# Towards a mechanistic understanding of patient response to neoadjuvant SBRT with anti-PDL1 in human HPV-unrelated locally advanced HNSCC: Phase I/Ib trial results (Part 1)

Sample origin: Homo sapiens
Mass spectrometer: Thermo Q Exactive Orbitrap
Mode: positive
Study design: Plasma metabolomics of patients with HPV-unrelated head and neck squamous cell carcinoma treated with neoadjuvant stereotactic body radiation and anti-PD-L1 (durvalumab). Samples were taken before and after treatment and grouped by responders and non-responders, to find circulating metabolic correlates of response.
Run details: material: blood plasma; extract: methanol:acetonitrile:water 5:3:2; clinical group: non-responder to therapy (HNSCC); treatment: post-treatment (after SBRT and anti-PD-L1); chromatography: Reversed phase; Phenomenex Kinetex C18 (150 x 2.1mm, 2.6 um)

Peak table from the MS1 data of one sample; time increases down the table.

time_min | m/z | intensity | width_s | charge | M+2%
3.08 | 108.081 | 2.7e4 | 1 | - | -
3.08 | 150.128 | 2.6e4 | 3 | - | -
3.08 | 119.082 | 2.4e4 | 9 | - | -
3.08 | 169.108 | 1.7e4 | 13 | - | -
3.08 | 70.041 | 1.7e4 | 4 | - | -
3.08 | 114.043 | 1.4e4 | 6 | - | -
3.09 | 112.087 | 2.2e5 | 17 | - | -
3.09 | 786.600 | 2.1e5 | 4 | - | -
3.09 | 783.570 | 1.3e5 | 4 | - | -
3.09 | 808.582 | 1.2e5 | 3 | - | -
3.09 | 774.599 | 6.4e4 | 3 | - | -
3.09 | 735.571 | 3.4e4 | 5 | - | -
3.09 | 840.523 | 1.8e4 | 2 | - | -
3.09 | 194.104 | 1.3e4 | 8 | - | -
3.09 | 166.080 | 1.0e4 | 3 | - | -
3.09 | 127.062 | 1.2e4 | 12 | - | -
3.10 | 103.087 | 1.9e4 | 15 | - | -
3.10 | 129.102 | 1.6e4 | 12 | - | -
3.10 | 115.076 | 1.6e4 | 31 | - | -
3.11 | 180.124 | 1.7e4 | 7 | - | -
3.11 | 224.012 | 1.7e4 | 4 | - | -
3.11 | 170.081 | 1.5e4 | 2 | - | -
3.11 | 160.097 | 1.1e4 | 1 | - | -
3.12 | 828.550 | 2.3e4 | 6 | - | -
3.12 | 100.087 | 1.6e4 | 7 | - | -
3.13 | 197.067 | 2.0e4 | 9 | - | -
3.13 | 184.957 | 1.3e4 | 5 | - | -
3.13 | 628.194 | 9.7e4 | 3 | 1 | 33
3.13 | 82.042 | 2.5e4 | 6 | - | -
3.13 | 366.373 | 2.4e4 | 4 | - | -
3.13 | 224.067 | 2.2e4 | 11 | - | -
3.13 | 85.048 | 1.9e4 | 10 | - | -
3.13 | 810.592 | 1.7e4 | 5 | - | -
3.15 | 97.053 | 2.5e4 | 15 | - | -
3.15 | 228.232 | 1.5e4 | 4 | - | -
3.15 | 90.092 | 1.4e4 | 5 | - | -
3.15 | 110.080 | 1.4e4 | 5 | - | -
3.15 | 112.063 | 1.5e5 | 17 | - | -
3.15 | 178.991 | 1.7e4 | 6 | - | -
3.15 | 297.242 | 1.6e4 | 7 | - | -
3.15 | 94.041 | 1.5e4 | 5 | - | -
3.15 | 99.069 | 1.3e4 | 4 | - | -
3.16 | 113.060 | 5.7e4 | 5 | - | -
3.16 | 147.079 | 2.3e4 | 9 | - | -
3.16 | 86.084 | 2.1e4 | 9 | - | -
3.16 | 134.045 | 1.9e4 | 6 | - | -
3.16 | 241.119 | 1.7e4 | 6 | - | -
3.16 | 142.050 | 1.7e4 | 10 | - | -
3.16 | 103.956 | 1.6e4 | 21 | - | -
3.16 | 155.118 | 1.4e4 | 4 | - | -
3.16 | 167.930 | 1.3e4 | 3 | - | -
3.17 | 238.130 | 1.5e5 | 81 | - | -
3.17 | 241.074 | 1.9e4 | 6 | - | -
3.17 | 299.079 | 1.8e4 | 22 | - | -
3.17 | 669.174 | 1.4e4 | 4 | - | -
3.17 | 356.070 | 1.4e4 | 4 | - | -
3.17 | 840.524 | 1.7e4 | 4 | - | -
3.17 | 99.044 | 1.7e4 | 6 | - | -
3.17 | 196.119 | 1.7e4 | 12 | - | -
3.17 | 175.061 | 1.4e4 | 10 | - | -
3.17 | 180.124 | 1.4e4 | 3 | - | -
3.18 | 732.552 | 1.8e4 | 3 | - | -
3.18 | 769.554 | 1.8e4 | 4 | - | -
3.18 | 227.154 | 9.9e3 | 3 | - | -
3.18 | 165.983 | 2.6e4 | 7 | - | -
3.18 | 147.079 | 2.4e4 | 4 | - | -
3.18 | 611.167 | 2.3e4 | 19 | - | -
3.18 | 201.096 | 2.1e4 | 13 | - | -
3.18 | 164.069 | 2.0e4 | 6 | - | -
3.18 | 239.133 | 1.9e4 | 26 | - | -
3.18 | 243.099 | 1.9e4 | 9 | - | -
3.18 | 281.051 | 1.9e4 | 7 | - | -
3.18 | 160.097 | 1.8e4 | 3 | - | -
3.18 | 135.075 | 1.8e4 | 10 | - | -
3.18 | 465.128 | 1.8e4 | 6 | - | -
3.18 | 85.053 | 1.8e4 | 11 | - | -
3.18 | 224.012 | 1.6e4 | 4 | - | -
3.18 | 114.079 | 1.5e4 | 10 | - | -
3.18 | 180.065 | 1.5e4 | 4 | - | -
3.18 | 137.065 | 1.4e4 | 3 | - | -
3.18 | 170.081 | 1.3e4 | 4 | - | -
3.18 | 85.062 | 1.2e4 | 4 | - | -
3.19 | 83.081 | 4.2e4 | 7 | - | -
3.19 | 146.117 | 3.7e4 | 5 | - | -
3.19 | 173.079 | 1.9e4 | 12 | - | -
3.19 | 150.128 | 1.4e4 | 5 | - | -
3.19 | 542.321 | 1.3e4 | 3 | - | -
3.19 | 281.247 | 1.2e4 | 6 | - | -
3.19 | 253.216 | 1.1e4 | 7 | - | -
3.20 | 199.988 | 1.9e4 | 6 | - | -
3.20 | 773.587 | 1.6e4 | 3 | - | -
3.20 | 108.064 | 1.4e4 | 5 | - | -
3.20 | 72.058 | 1.4e4 | 8 | - | -
3.20 | 113.060 | 5.6e4 | 2 | - | -
3.20 | 159.113 | 1.9e4 | 23 | - | -
3.20 | 142.110 | 1.9e4 | 9 | - | -
3.20 | 99.045 | 1.7e4 | 3 | - | -
3.20 | 109.102 | 1.6e4 | 7 | - | -
3.20 | 181.084 | 1.5e4 | 5 | - | -
3.20 | 189.101 | 1.5e4 | 9 | - | -
3.20 | 140.127 | 1.3e4 | 7 | - | -
3.21 | 86.037 | 2.2e4 | 12 | - | -
3.22 | 108.081 | 2.6e4 | 8 | - | -
3.22 | 96.922 | 2.4e4 | 14 | - | -
3.22 | 94.041 | 1.6e4 | 4 | - | -
3.22 | 100.113 | 1.4e4 | 3 | - | -
3.22 | 150.077 | 1.3e4 | 5 | - | -
3.23 | 129.046 | 1.6e4 | 4 | - | -
3.24 | 121.975 | 2.5e4 | 16 | - | -
3.24 | 155.118 | 2.0e4 | 5 | - | -
3.24 | 112.087 | 2.8e5 | 10 | - | -
3.24 | 484.354 | 8.1e4 | 2 | - | -
3.24 | 113.060 | 5.3e4 | 2 | - | -
3.24 | 147.079 | 2.1e4 | 2 | - | -
3.24 | 158.081 | 2.0e4 | 17 | - | -
3.24 | 160.080 | 1.9e4 | 26 | - | -
3.24 | 132.066 | 1.9e4 | 10 | - | -
3.24 | 139.123 | 1.8e4 | 5 | - | -
3.24 | 555.176 | 1.7e4 | 2 | - | -
3.24 | 240.232 | 1.5e4 | 6 | - | -
3.24 | 178.072 | 1.5e4 | 12 | - | -
3.24 | 206.140 | 1.3e4 | 3 | - | -
3.25 | 112.063 | 1.6e5 | 7 | - | -
3.25 | 430.380 | 1.2e5 | 2 | 1 | -
3.25 | 411.265 | 7.7e4 | 4 | - | -
3.25 | 429.372 | 4.8e4 | 2 | - | -
3.25 | 776.231 | 2.9e4 | 2 | - | -
3.25 | 489.310 | 2.8e4 | 3 | - | -
3.25 | 445.367 | 2.7e4 | 5 | - | -
3.25 | 122.097 | 2.6e4 | 9 | - | -
3.25 | 369.351 | 2.3e4 | 5 | - | -
3.25 | 720.552 | 1.9e4 | 2 | - | -
3.25 | 151.087 | 1.9e4 | 10 | - | -
3.25 | 99.069 | 1.9e4 | 4 | - | -
3.25 | 127.074 | 1.8e4 | 12 | - | -
3.25 | 281.165 | 1.3e4 | 6 | - | -
3.25 | 206.067 | 1.3e4 | 3 | - | -
3.25 | 137.107 | 1.2e4 | 5 | - | -
3.25 | 107.048 | 1.6e4 | 9 | - | -
3.27 | 71.025 | 1.2e4 | 3 | - | -
3.27 | 111.056 | 1.9e5 | 24 | - | -
3.27 | 97.053 | 4.0e4 | 4 | - | -
3.27 | 215.128 | 1.9e4 | 25 | - | -
3.27 | 201.101 | 1.6e4 | 11 | - | -
3.27 | 96.081 | 1.6e4 | 3 | - | -
3.27 | 135.055 | 1.4e4 | 13 | - | -
3.28 | 113.060 | 7.0e4 | 5 | - | -
3.28 | 82.639 | 6.4e4 | 3 | - | -
3.28 | 83.486 | 5.9e4 | 2 | - | -
3.28 | 85.068 | 3.3e4 | 30 | - | -
3.28 | 595.135 | 2.2e4 | 15 | - | -
3.28 | 72.058 | 2.0e4 | 4 | - | -
3.28 | 213.983 | 1.8e4 | 2 | - | -
3.28 | 147.079 | 2.1e4 | 2 | - | -
3.29 | 75.101 | 3.1e4 | 20 | - | -
3.29 | 108.081 | 2.7e4 | 5 | - | -
3.29 | 169.977 | 2.0e4 | 2 | - | -
3.29 | 120.081 | 1.3e4 | 3 | - | -
3.30 | 746.568 | 8.6e4 | 2 | - | -
3.30 | 82.946 | 6.6e4 | 11 | - | -
3.30 | 784.577 | 2.9e4 | 4 | - | -
3.30 | 86.074 | 2.0e4 | 3 | - | -
3.30 | 90.092 | 1.4e4 | 3 | - | -
3.30 | 76.059 | 1.4e4 | 4 | - | -
3.31 | 155.093 | 5.3e4 | 37 | - | -
3.31 | 142.086 | 4.7e4 | 22 | - | -
3.31 | 156.065 | 1.8e4 | 4 | - | -
3.31 | 147.079 | 3.2e4 | 3 | - | -
3.31 | 137.107 | 1.8e4 | 3 | - | -
3.31 | 240.232 | 1.8e4 | 4 | - | -
3.31 | 168.065 | 1.8e4 | 15 | - | -
3.31 | 166.134 | 1.8e4 | 5 | - | -
3.31 | 89.507 | 1.4e4 | 3 | - | -
3.32 | 131.082 | 1.3e5 | 89 | - | -
3.32 | 141.079 | 1.2e5 | 67 | - | -
3.32 | 194.092 | 3.9e4 | 27 | - | -
3.32 | 142.089 | 2.3e4 | 13 | - | -
3.32 | 85.053 | 2.2e4 | 12 | - | -
3.32 | 137.065 | 2.2e4 | 4 | - | -
3.32 | 175.061 | 2.0e4 | 11 | - | -
3.32 | 205.096 | 2.0e4 | 3 | - | -
3.32 | 176.082 | 1.9e4 | 3 | - | -
3.32 | 248.059 | 1.8e4 | 6 | - | -
3.32 | 127.062 | 1.5e4 | 8 | - | -
3.32 | 194.112 | 1.5e4 | 3 | - | -
3.32 | 154.093 | 1.3e4 | 4 | - | -
3.33 | 80.949 | 1.7e5 | 18 | - | -
3.33 | 638.337 | 5.5e4 | 3 | - | -
3.33 | 206.140 | 2.6e4 | 8 | - | -
3.33 | 773.587 | 2.0e4 | 5 | - | -
3.33 | 99.044 | 1.9e4 | 3 | - | -
3.33 | 156.113 | 1.7e4 | 13 | - | -
3.33 | 621.310 | 1.7e4 | 2 | - | -
3.34 | 123.069 | 2.0e4 | 13 | - | -
3.34 | 221.103 | 1.7e4 | 4 | - | -
3.34 | 281.165 | 1.9e4 | 3 | - | -
3.35 | 83.041 | 4.0e4 | 4 | - | -
3.35 | 189.101 | 2.7e4 | 9 | - | -
3.35 | 150.077 | 2.0e4 | 9 | - | -
3.35 | 254.248 | 1.8e4 | 3 | - | -
3.35 | 102.068 | 1.7e4 | 5 | - | -
3.36 | 268.104 | 8.8e4 | 54 | - | -
3.36 | 70.041 | 2.6e4 | 10 | - | -
3.36 | 259.130 | 2.0e4 | 16 | - | -
3.36 | 75.032 | 2.0e4 | 6 | - | -
3.36 | 118.040 | 1.5e4 | 3 | - | -
3.36 | 338.341 | 1.7e4 | 3 | - | -
3.37 | 137.046 | 1.3e5 | 54 | - | -
3.37 | 143.930 | 1.0e5 | 31 | - | -
3.37 | 113.060 | 6.9e4 | 3 | - | -
3.37 | 97.053 | 4.7e4 | 5 | - | -
3.37 | 521.136 | 3.9e4 | 6 | - | -
3.37 | 129.055 | 2.9e4 | 40 | - | -
3.37 | 114.079 | 2.6e4 | 15 | - | -
3.37 | 139.123 | 2.4e4 | 5 | - | -
3.37 | 256.263 | 2.2e4 | 18 | - | -
3.37 | 186.131 | 2.0e4 | 20 | - | -
3.37 | 211.119 | 2.0e4 | 5 | - | -
3.37 | 88.096 | 1.9e4 | 2 | - | -
3.37 | 99.044 | 1.8e4 | 5 | - | -
3.37 | 555.176 | 1.4e4 | 3 | - | -
3.37 | 136.074 | 5.6e4 | 4 | - | -
3.37 | 201.101 | 2.9e4 | 14 | - | -
3.37 | 206.067 | 2.6e4 | 2 | - | -
3.37 | 356.070 | 2.4e4 | 5 | - | -
3.37 | 138.055 | 2.3e4 | 33 | - | -
3.37 | 297.242 | 2.1e4 | 7 | - | -
3.37 | 151.070 | 1.8e4 | 4 | - | -
3.38 | 159.076 | 2.1e5 | 56 | - | -
3.38 | 165.031 | 4.6e4 | 38 | - | -
3.38 | 279.159 | 4.0e4 | 31 | - | -
3.38 | 298.082 | 3.4e4 | 18 | - | -
3.38 | 147.079 | 3.4e4 | 3 | - | -
3.38 | 537.149 | 3.2e4 | 13 | - | -
3.38 | 201.096 | 2.6e4 | 6 | - | -
3.38 | 253.216 | 2.2e4 | 7 | - | -
3.38 | 199.988 | 1.9e4 | 3 | - | -
3.39 | 116.058 | 5.4e4 | 8 | - | -
3.39 | 130.061 | 5.3e4 | 27 | - | -
3.39 | 83.081 | 5.0e4 | 20 | - | -
3.39 | 143.081 | 4.7e4 | 23 | - | -
3.39 | 82.042 | 4.4e4 | 6 | - | -
3.39 | 86.037 | 3.5e4 | 5 | - | -
3.39 | 84.068 | 2.6e4 | 6 | - | -
3.39 | 122.048 | 2.5e4 | 3 | - | -
3.39 | 134.045 | 2.5e4 | 15 | - | -
3.39 | 215.128 | 2.5e4 | 9 | - | -
3.39 | 176.082 | 2.4e4 | 2 | - | -
3.39 | 127.062 | 2.4e4 | 7 | - | -
3.39 | 137.095 | 2.3e4 | 7 | - | -
3.39 | 158.081 | 2.2e4 | 6 | - | -
3.39 | 168.096 | 2.1e4 | 3 | - | -
3.39 | 155.056 | 2.0e4 | 5 | - | -
3.39 | 250.093 | 1.9e4 | 4 | - | -
3.39 | 166.134 | 1.8e4 | 2 | - | -
3.39 | 97.060 | 3.2e4 | 25 | - | -
3.39 | 184.957 | 2.5e4 | 9 | - | -
3.39 | 81.054 | 2.3e4 | 8 | - | -
3.39 | 247.096 | 2.2e4 | 13 | - | -
3.39 | 157.097 | 2.1e4 | 4 | - | -
3.39 | 167.930 | 1.8e4 | 4 | - | -
3.40 | 113.060 | 6.3e4 | 4 | - | -
3.40 | 130.098 | 2.1e4 | 13 | - | -
3.40 | 171.149 | 5.7e4 | 28 | - | -
3.40 | 391.284 | 2.1e4 | 5 | - | -
3.40 | 538.149 | 1.7e4 | 4 | - | -
3.41 | 114.075 | 2.6e5 | 34 | 1 | -
3.41 | 154.086 | 3.0e4 | 24 | - | -
3.41 | 104.071 | 2.8e4 | 34 | - | -
3.41 | 520.339 | 2.2e4 | 3 | - | -
3.41 | 135.055 | 2.1e4 | 6 | - | -
3.42 | 118.050 | 1.8e5 | 60 | - | -
3.42 | 747.572 | 1.9e4 | 3 | - | -
3.42 | 141.079 | 8.9e4 | 9 | - | -
3.42 | 97.053 | 5.0e4 | 3 | - | -
3.42 | 124.059 | 2.9e4 | 32 | - | -
3.42 | 119.047 | 1.6e4 | 7 | - | -
3.42 | 154.093 | 1.4e4 | 4 | - | -
3.43 | 178.991 | 2.4e4 | 2 | - | -
3.43 | 92.038 | 1.7e4 | 6 | - | -
3.43 | 310.310 | 4.7e4 | 4 | - | -
3.43 | 158.154 | 2.3e4 | 9 | - | -
3.43 | 254.248 | 2.1e4 | 3 | - | -
3.43 | 152.101 | 1.3e4 | 2 | - | -
3.44 | 429.088 | 2.2e4 | 6 | - | -
3.45 | 153.066 | 2.4e4 | 21 | - | -
3.45 | 669.174 | 2.0e4 | 5 | - | -
3.46 | 114.092 | 6.4e4 | 28 | - | -
3.46 | 149.023 | 6.0e4 | 29 | - | -
3.46 | 185.941 | 5.7e4 | 26 | - | -
3.46 | 446.120 | 5.7e4 | 27 | - | -
3.46 | 389.111 | 5.7e4 | 26 | - | -
3.46 | 83.487 | 4.8e4 | 7 | - | -
3.46 | 147.079 | 3.3e4 | 5 | - | -
3.46 | 155.081 | 3.1e4 | 34 | - | -
3.46 | 181.026 | 2.4e4 | 10 | - | -
3.46 | 156.065 | 2.3e4 | 9 | - | -
3.46 | 185.082 | 2.1e4 | 3 | - | -
3.46 | 198.077 | 1.7e4 | 4 | - | -
3.46 | 82.042 | 5.5e4 | 5 | - | -
3.46 | 83.082 | 4.0e4 | 4 | - | -
3.46 | 72.058 | 1.7e4 | 3 | - | -
3.46 | 205.096 | 1.6e4 | 3 | - | -
3.48 | 116.082 | 6.9e4 | 31 | - | -
3.48 | 96.045 | 3.7e4 | 27 | - | -
3.48 | 167.930 | 2.8e4 | 10 | - | -
3.48 | 173.078 | 2.5e4 | 3 | - | -
3.48 | 786.600 | 1.9e5 | 2 | 1 | -
3.48 | 782.567 | 1.8e5 | 2 | 1 | -
3.48 | 746.568 | 1.0e5 | 2 | - | -
3.48 | 808.582 | 9.5e4 | 2 | 1 | -
3.48 | 806.568 | 8.0e4 | 2 | - | -
3.48 | 772.583 | 4.9e4 | 2 | - | -
3.48 | 774.598 | 4.6e4 | 4 | - | -
3.48 | 180.124 | 4.6e4 | 4 | - | -
3.48 | 520.339 | 4.3e4 | 3 | - | -
3.48 | 554.175 | 4.1e4 | 20 | - | -
3.48 | 154.990 | 3.4e4 | 4 | - | -
3.48 | 768.550 | 3.3e4 | 5 | - | -
3.48 | 748.583 | 3.3e4 | 5 | - | -
3.48 | 240.232 | 2.9e4 | 4 | - | -
3.48 | 281.164 | 2.3e4 | 6 | - | -
3.48 | 150.128 | 2.3e4 | 13 | - | -
3.48 | 131.053 | 2.2e4 | 8 | - | -
3.48 | 166.134 | 2.2e4 | 5 | - | -
3.48 | 208.156 | 1.8e4 | 2 | - | -
3.48 | 213.142 | 1.6e4 | 3 | - | -
3.49 | 104.107 | 2.3e5 | 2 | - | -
3.49 | 372.101 | 1.5e5 | 39 | - | -
3.49 | 628.194 | 5.3e4 | 3 | - | -
3.49 | 181.145 | 3.6e4 | 3 | - | -
3.49 | 144.077 | 3.5e4 | 27 | - | -
3.49 | 338.341 | 3.1e4 | 3 | - | -
3.49 | 555.175 | 2.4e4 | 2 | - | -
3.49 | 356.070 | 2.3e4 | 3 | - | -
3.49 | 243.135 | 2.2e4 | 13 | - | -
3.49 | 241.074 | 2.1e4 | 3 | - | -
3.49 | 135.092 | 2.1e4 | 9 | - | -
3.49 | 139.106 | 1.9e4 | 3 | - | -
3.49 | 281.247 | 1.7e4 | 2 | - | -
3.49 | 264.090 | 3.2e4 | 33 | - | -
3.49 | 147.079 | 3.2e4 | 4 | - | -
3.49 | 227.154 | 2.3e4 | 13 | - | -
3.49 | 199.988 | 2.2e4 | 4 | - | -
3.49 | 121.040 | 2.0e4 | 5 | - | -
3.49 | 176.082 | 1.9e4 | 5 | - | -
3.50 | 203.112 | 2.5e4 | 4 | - | -
3.50 | 139.123 | 2.5e4 | 6 | - | -
3.50 | 99.044 | 2.4e4 | 4 | - | -
3.50 | 115.076 | 2.2e4 | 4 | - | -
3.51 | 211.082 | 7.1e4 | 27 | - | -
3.51 | 85.029 | 3.4e4 | 31 | - | -
3.51 | 113.060 | 5.7e4 | 5 | - | -
3.51 | 122.084 | 2.9e4 | 33 | - | -
3.51 | 111.045 | 2.4e4 | 4 | - | -
3.51 | 248.059 | 2.2e4 | 6 | - | -
3.52 | 109.102 | 2.1e4 | 8 | - | -
3.52 | 149.071 | 3.5e4 | 20 | - | -
3.52 | 152.101 | 2.0e4 | 5 | - | -
3.52 | 170.096 | 1.8e4 | 4 | - | -
3.52 | 164.105 | 1.8e4 | 1 | - | -
3.53 | 101.067 | 2.1e5 | 30 | - | -
3.53 | 73.072 | 8.9e4 | 15 | - | -
3.53 | 133.064 | 7.9e4 | 26 | - | -
3.53 | 116.071 | 7.7e4 | 34 | - | -
3.53 | 80.038 | 5.6e4 | 16 | - | -
3.53 | 97.053 | 5.0e4 | 5 | - | -
3.53 | 155.069 | 3.6e4 | 27 | - | -
3.53 | 158.081 | 2.0e4 | 4 | - | -
3.53 | 236.114 | 2.0e4 | 12 | - | -
3.54 | 177.077 | 2.5e5 | 27 | 1 | -
3.54 | 218.104 | 2.5e5 | 27 | 1 | -
3.54 | 167.093 | 2.2e5 | 27 | 1 | -
3.54 | 142.061 | 2.0e5 | 27 | - | -
3.54 | 164.082 | 1.2e5 | 27 | - | -
3.54 | 159.067 | 1.1e5 | 26 | - | -
3.54 | 109.040 | 9.2e4 | 27 | - | -
3.54 | 153.077 | 7.9e4 | 27 | - | -
3.54 | 125.054 | 7.8e4 | 26 | - | -
3.54 | 336.326 | 7.6e4 | 4 | - | -
3.54 | 99.075 | 7.4e4 | 27 | - | -
3.54 | 193.072 | 6.6e4 | 27 | - | -
3.54 | 207.088 | 5.3e4 | 27 | - | -
3.54 | 153.085 | 5.1e4 | 27 | - | -
3.54 | 148.074 | 4.6e4 | 11 | - | -
3.54 | 220.083 | 4.5e4 | 18 | - | -
3.54 | 147.079 | 4.0e4 | 5 | - | -
3.54 | 202.072 | 3.6e4 | 8 | - | -
3.54 | 112.076 | 3.5e4 | 27 | - | -
3.54 | 135.075 | 3.5e4 | 26 | - | -
3.54 | 116.046 | 3.2e4 | 18 | - | -
3.54 | 155.056 | 2.6e4 | 9 | - | -
3.54 | 114.030 | 1.9e4 | 2 | - | -
3.54 | 244.119 | 1.7e4 | 2 | - | -
3.54 | 147.066 | 2.4e5 | 26 | - | -
3.54 | 202.109 | 1.9e5 | 26 | - | -
3.54 | 373.097 | 9.7e4 | 27 | - | -
3.54 | 113.060 | 5.9e4 | 2 | - | -
3.54 | 67.030 | 5.1e4 | 16 | - | -
3.54 | 227.104 | 4.4e4 | 19 | - | -
